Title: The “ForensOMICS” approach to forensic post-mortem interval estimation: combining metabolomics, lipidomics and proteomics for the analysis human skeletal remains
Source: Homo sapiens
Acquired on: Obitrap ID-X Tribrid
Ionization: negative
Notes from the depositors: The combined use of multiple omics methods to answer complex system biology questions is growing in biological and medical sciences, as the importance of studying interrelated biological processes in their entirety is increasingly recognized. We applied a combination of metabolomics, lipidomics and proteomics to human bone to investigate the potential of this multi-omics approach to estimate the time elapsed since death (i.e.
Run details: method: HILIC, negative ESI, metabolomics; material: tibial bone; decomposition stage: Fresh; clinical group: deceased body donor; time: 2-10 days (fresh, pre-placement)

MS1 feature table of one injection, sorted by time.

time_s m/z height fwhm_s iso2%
625 765.576 5.8e5 30 -
625 983.756 2.5e5 44 -
627 678.639 1.5e6 5 12
627 694.633 3.8e7 5 12
627 684.605 1.7e6 6 36
627 762.620 5.8e5 5 10
627 711.623 5.7e5 5 12
627 808.620 3.7e5 13 19
627 648.625 3.0e5 5 10
627 985.766 3.0e5 21 -
629 805.621 2.9e6 30 27
629 763.574 2.2e6 69 -
629 877.660 1.9e6 80 34
629 835.613 8.9e5 105 39
629 405.266 7.8e5 30 -
629 954.649 2.5e5 18 -
629 1021.824 2.5e5 13 30
632 880.662 2.6e5 85 -
632 947.752 2.8e5 12 -
638 696.648 5.3e5 5 12
640 935.752 3.6e6 13 22
640 909.735 4.2e5 9 19
641 925.723 6.3e5 14 -
642 708.649 6.8e5 5 13
643 926.727 4.2e5 14 35
645 951.739 6.0e5 16 57
646 961.767 3.3e6 15 24
649 987.783 4.7e5 16 -
650 988.787 3.0e5 16 -
657 722.664 3.8e5 5 12
666 963.783 5.3e5 13 21
677 796.594 3.0e5 27 -
678 873.607 2.5e5 36 -
679 797.591 2.5e5 27 20
680 795.592 4.6e5 31 -
687 446.904 3.1e5 98 -
693 848.768 2.6e5 5 18
708 514.891 2.7e5 65 -
708 367.242 5.3e5 58 -
729 514.891 2.6e5 20 -
736 867.631 2.5e5 14 59
743 405.266 5.9e5 12 -
753 446.904 3.1e5 21 -
763 867.631 3.2e5 11 65
764 367.242 5.7e5 17 -
764 514.891 2.6e5 20 -
772 405.266 6.7e5 8 3
782 867.631 2.5e5 15 65
793 481.329 2.5e5 19 -
809 919.706 1.2e6 55 -
810 921.709 5.1e5 53 -
816 920.709 8.8e5 55 -
